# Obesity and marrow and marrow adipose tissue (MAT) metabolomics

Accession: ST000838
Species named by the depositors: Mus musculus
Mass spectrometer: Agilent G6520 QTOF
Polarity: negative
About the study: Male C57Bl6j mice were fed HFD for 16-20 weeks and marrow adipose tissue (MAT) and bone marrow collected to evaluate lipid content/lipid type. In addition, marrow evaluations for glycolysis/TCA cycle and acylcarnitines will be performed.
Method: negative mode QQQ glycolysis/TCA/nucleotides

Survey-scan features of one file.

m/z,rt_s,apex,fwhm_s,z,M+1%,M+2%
249.115,17,9.9e2,11,-,-,-
293.181,24,1.1e3,8,-,-,-
421.229,25,6.0e3,5,1,25,-
325.186,25,3.4e3,7,-,-,-
585.346,25,1.8e3,7,1,39,-
621.321,25,1.6e3,7,1,29,-
311.171,26,3.3e3,7,1,15,-
430.975,26,1.8e3,6,-,-,-
380.979,26,1.6e3,9,-,-,-
253.219,26,1.0e3,9,-,-,-
258.923,38,1.2e3,17,-,-,-
585.346,40,1.4e3,9,-,-,-
249.976,47,1.6e3,91,-,-,-
199.806,57,9.6e2,22,-,-,-
421.226,58,1.4e3,4,-,-,-
311.169,58,1.3e3,10,-,-,-
325.185,58,1.2e3,6,-,-,-
366.888,63,1.4e3,19,-,-,-
312.907,66,1.1e3,47,-,-,-
585.347,74,1.5e3,9,1,44,-
258.922,85,1.5e3,67,-,-,-
617.267,91,1.0e3,6,-,-,-
421.226,94,1.1e3,7,-,-,-
472.245,98,1.2e3,9,-,-,-
388.135,98,1.1e3,11,-,-,-
325.020,99,3.6e3,12,1,21,47
59.014,99,3.3e3,5,-,-,-
345.091,99,2.4e3,11,-,-,-
470.256,99,1.7e3,25,-,-,-
154.948,99,1.7e3,18,-,-,-
486.250,99,1.2e3,16,-,-,-
347.090,99,1.0e3,9,-,-,-
504.288,99,9.7e2,8,-,-,-
249.033,100,3.5e3,5,-,-,-
274.052,100,1.9e3,10,-,-,-
339.036,100,1.8e3,10,-,-,-
463.267,100,1.6e3,6,-,-,-
488.279,100,1.4e3,7,-,-,-
502.262,100,9.4e2,10,-,-,-
529.283,101,1.2e3,8,-,-,-
517.275,101,1.1e3,10,1,36,-
663.346,101,9.8e2,13,-,-,-
248.045,101,9.8e2,18,-,-,-
461.268,102,3.3e3,14,-,-,-
160.842,102,3.0e3,17,-,-,-
515.277,102,1.4e3,9,-,-,-
697.345,102,9.9e2,26,-,-,-
195.811,103,1.9e3,22,-,-,-
199.805,104,1.1e3,22,-,-,-
472.250,105,1.4e3,22,-,-,-
366.888,105,1.1e3,13,-,-,-
583.273,105,1.0e3,8,-,-,-
487.281,107,4.4e3,24,1,34,54
462.266,107,1.1e3,15,-,-,-
429.190,107,9.8e2,6,-,-,-
134.894,108,2.9e3,17,-,-,-
555.255,109,1.7e3,15,-,-,-
597.273,109,1.5e3,20,-,-,-
689.321,109,1.3e3,17,1,27,-
525.238,109,1.3e3,12,-,-,-
619.274,109,1.3e3,4,-,-,-
444.241,109,1.2e3,22,-,-,-
629.278,109,1.0e3,8,-,-,-
499.209,110,2.1e3,13,-,-,-
439.179,110,1.8e3,20,-,-,-
515.257,110,1.6e3,7,-,-,-
585.273,110,1.5e3,17,-,-,-
457.182,110,1.5e3,6,-,-,-
539.240,110,1.4e3,22,-,-,-
555.245,110,1.4e3,28,-,-,-
659.301,110,1.4e3,16,-,-,-
671.322,110,1.3e3,23,-,-,-
569.266,110,1.2e3,26,-,-,-
729.351,110,1.2e3,11,-,-,-
627.294,110,1.2e3,17,-,-,-
663.337,110,1.2e3,14,-,-,-
697.335,110,1.1e3,12,-,-,-
731.339,110,1.1e3,16,-,-,-
655.315,110,1.1e3,15,-,-,-
241.110,110,9.7e2,15,-,-,-
543.233,111,3.1e3,21,-,-,-
108.997,111,2.5e3,11,-,-,-
557.244,111,2.2e3,30,-,-,-
601.268,111,2.0e3,27,-,-,-
583.267,111,1.8e3,22,-,-,-
599.272,111,1.7e3,28,1,37,-
511.235,111,1.5e3,20,-,-,-
539.248,111,1.5e3,29,-,-,-
631.279,111,1.4e3,18,-,-,-
673.320,111,1.4e3,8,-,-,-
639.308,111,1.3e3,18,1,32,-
569.255,111,1.3e3,18,-,-,-
567.266,111,1.1e3,17,-,-,-
431.213,111,1.1e3,11,-,-,-
459.204,111,1.0e3,10,-,-,-
347.173,111,9.7e2,10,-,-,-
715.335,111,9.4e2,17,-,-,-
699.340,111,9.4e2,19,-,-,-
687.318,111,9.3e2,12,-,-,-
501.221,112,2.4e3,8,-,-,-
469.195,112,2.2e3,14,-,-,-
493.234,112,1.8e3,16,1,37,-
497.216,112,1.8e3,24,-,-,-
641.301,112,1.5e3,18,-,-,-
613.278,112,1.4e3,19,-,-,-
581.281,112,1.3e3,11,1,38,-
691.306,112,1.3e3,12,-,-,-
571.256,112,1.3e3,28,-,-,-
587.266,112,1.3e3,11,-,-,-
519.240,112,1.2e3,12,-,-,-
643.294,112,1.2e3,25,1,33,76
495.221,112,1.1e3,13,-,-,-
477.238,112,1.1e3,13,-,-,-
579.287,112,1.0e3,19,-,-,-
391.194,112,1.0e3,17,-,-,-
155.071,112,9.8e2,17,-,-,-
423.177,112,9.5e2,11,-,-,-
197.807,112,9.4e2,6,-,-,-
381.143,112,9.3e2,11,-,-,-
284.269,113,2.4e3,15,-,-,-
617.274,113,2.3e3,13,-,-,-
483.207,113,2.2e3,28,-,-,-
118.905,113,1.5e3,10,-,-,-
113.061,113,1.3e3,11,-,-,-
577.266,113,1.2e3,10,-,-,-
675.307,113,1.2e3,22,-,-,-
691.316,113,1.2e3,18,-,-,-
553.258,113,1.2e3,15,-,-,-
565.279,113,1.1e3,20,-,-,-
585.338,113,1.1e3,10,-,-,-
581.273,113,1.1e3,15,1,48,-
621.316,113,9.8e2,6,-,-,-
389.184,114,1.8e3,10,-,-,-
455.184,114,1.6e3,6,-,-,-
467.208,114,1.3e3,10,-,-,-
481.211,114,1.3e3,16,-,-,-
521.256,114,1.3e3,19,-,-,-
451.209,114,1.2e3,7,-,-,-
116.908,114,1.2e3,14,-,-,-
611.284,114,1.0e3,17,-,-,-
589.264,114,9.7e2,8,-,-,-
447.221,115,1.7e3,14,1,39,-
453.196,115,1.4e3,18,-,-,-
433.218,115,1.1e3,8,-,-,-
491.248,115,1.1e3,10,-,-,-
523.249,115,1.0e3,11,-,-,-
116.072,116,1.1e3,11,-,-,-
465.223,116,1.1e3,12,-,-,-
256.237,118,2.4e3,14,-,-,-
283.265,119,1.1e4,15,-,-,-
279.234,119,2.1e3,14,1,29,-
277.146,119,9.9e2,9,-,-,-
281.249,120,3.8e3,12,1,24,-
409.166,120,1.4e3,20,-,-,-
253.217,120,1.0e3,13,-,-,-
425.167,122,2.1e3,25,-,-,-
461.191,122,1.3e3,10,-,-,-
501.212,123,3.2e3,14,1,32,-
617.267,123,2.4e3,25,1,40,-
545.239,123,1.9e3,29,-,-,-
487.211,123,1.7e3,13,-,-,-
441.175,123,1.6e3,13,-,-,-
691.304,123,1.3e3,13,-,-,-
439.175,123,1.3e3,11,-,-,-
529.236,123,1.3e3,6,-,-,-
455.186,123,1.2e3,4,-,-,-
547.250,123,9.9e2,13,-,-,-
581.271,123,9.4e2,6,-,-,-
499.205,124,2.7e3,18,-,-,-
485.213,124,2.3e3,27,-,-,-
615.279,124,1.7e3,29,-,-,-
413.174,124,1.5e3,23,-,-,-
603.269,124,1.2e3,18,-,-,-
407.189,124,1.1e3,23,-,-,-
397.160,124,1.0e3,26,-,-,-
587.271,124,9.7e2,10,-,-,-
429.182,125,1.9e3,11,-,-,-
383.144,125,1.3e3,10,-,-,-
613.270,125,1.1e3,6,-,-,-
473.209,125,1.0e3,10,-,-,-
559.248,126,2.5e3,19,1,26,-
443.177,126,2.0e3,18,-,-,-
427.174,126,2.0e3,32,1,33,-
371.151,126,1.7e3,9,-,-,-
515.213,126,1.6e3,12,-,-,-
369.139,126,1.2e3,14,-,-,-
447.200,126,1.0e3,8,-,-,-
411.173,129,9.2e2,5,-,-,-
371.148,131,2.0e3,10,1,21,-
441.180,131,1.4e3,9,-,-,-
621.319,132,2.8e3,11,1,43,55
585.340,132,2.7e3,12,1,49,-
455.182,132,1.0e3,7,-,-,-
116.929,133,2.0e3,7,-,-,-
457.189,133,1.8e3,20,-,-,-
615.286,133,1.2e3,6,-,-,-
425.177,133,9.8e2,8,-,-,-
124.007,133,9.8e2,11,-,-,-
575.248,134,3.1e3,16,-,-,-
445.185,134,3.0e3,16,1,26,-
